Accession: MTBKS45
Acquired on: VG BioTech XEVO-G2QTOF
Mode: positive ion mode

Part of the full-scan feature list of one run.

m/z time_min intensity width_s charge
129.139 0.69 9.3e2 2 -
146.166 0.69 2.9e3 3 -
102.035 0.70 1.0e3 5 -
330.897 0.72 1.3e3 2 -
557.863 0.72 1.1e3 1 -
148.977 0.72 9.8e2 4 -
400.907 0.72 1.2e3 1 1
105.004 0.72 1.0e3 3 -
202.935 0.72 9.3e2 2 -
232.930 0.72 2.5e3 3 -
86.994 0.72 2.2e3 4 -
167.015 0.72 1.2e3 2 -
223.991 0.72 9.3e3 3 -
130.018 0.72 2.1e3 4 -
588.818 0.72 1.7e3 2 1
314.923 0.72 1.1e3 3 1
215.921 0.72 9.0e2 1 -
125.987 0.72 1.8e4 4 -
111.011 0.72 7.1e3 4 -
344.877 0.72 4.5e3 3 1
572.839 0.72 3.2e3 2 -
398.908 0.72 2.3e3 3 -
81.522 0.72 1.7e3 3 -
218.912 0.72 1.3e3 3 -
241.967 0.72 1.0e3 3 -
61.008 0.72 9.4e2 2 -
128.021 0.73 1.2e4 4 -
216.952 0.73 1.1e4 3 1
200.939 0.73 4.2e3 3 -
202.973 0.73 4.2e3 3 1
199.943 0.73 4.1e3 3 -
426.903 0.73 2.4e3 2 1
183.965 0.73 2.0e3 3 -
184.961 0.73 2.0e3 3 -
414.885 0.73 1.9e3 2 -
557.870 0.73 1.0e3 1 -
200.975 0.73 1.2e4 3 -
151.036 0.73 6.4e3 4 -
442.880 0.73 6.1e3 3 1
458.858 0.73 5.8e3 3 1
474.834 0.73 1.9e3 3 -
255.945 0.73 1.8e3 4 -
143.998 0.73 1.4e3 4 -
218.985 0.73 9.9e2 3 -
214.919 0.73 2.2e4 3 -
328.900 0.73 6.4e3 3 1
239.968 0.73 5.7e3 3 1
201.976 0.73 3.8e3 3 -
130.966 0.73 3.4e3 4 -
312.922 0.73 3.2e3 3 -
129.022 0.73 2.6e3 4 -
573.841 0.73 1.4e3 2 -
102.971 0.73 1.1e3 3 -
414.881 0.73 1.6e3 1 1
574.839 0.73 1.4e3 2 -
110.010 0.73 3.7e4 4 -
198.941 0.73 2.3e4 3 -
84.961 0.73 9.3e3 3 -
182.964 0.73 6.0e3 3 -
225.989 0.73 3.8e3 3 1
224.992 0.73 3.0e3 3 -
444.879 0.73 2.3e3 3 -
152.038 0.73 1.6e3 4 -
558.857 0.73 1.3e3 1 1
153.035 0.73 1.2e3 4 -
112.008 0.74 6.4e3 4 -
114.989 0.74 3.6e3 4 -
460.856 0.74 1.2e3 3 -
400.906 0.74 1.2e3 1 -
133.000 0.74 2.7e3 4 -
556.862 0.74 2.3e3 3 -
156.015 0.74 1.3e3 4 -
284.927 0.74 1.0e3 4 -
215.923 0.74 9.7e2 3 -
126.991 0.74 9.8e2 4 -
313.923 0.74 1.0e3 3 -
218.911 0.75 9.6e2 1 -
314.920 0.75 9.0e2 1 -
131.130 0.75 1.2e4 2 1
114.104 0.75 5.5e3 2 -
141.960 0.76 1.1e3 2 -
130.087 0.77 8.8e2 1 -
146.166 0.77 1.5e3 1 -
236.906 0.78 1.6e3 1 -
338.843 0.78 1.5e3 1 -
320.869 0.78 4.8e3 2 1
336.845 0.78 6.4e3 2 -
504.768 0.78 1.1e3 3 -
488.792 0.78 1.2e3 2 1
291.852 0.80 1.1e3 2 -
358.837 0.80 1.0e3 1 -
526.760 0.80 1.8e3 2 -
190.913 0.80 1.5e3 2 -
458.772 0.80 6.2e3 2 1
542.734 0.80 5.6e3 2 1
444.796 0.80 8.8e2 2 -
206.887 0.80 2.5e4 2 1
290.849 0.80 2.4e4 2 -
122.926 0.80 1.7e4 2 1
274.875 0.80 3.1e3 2 -
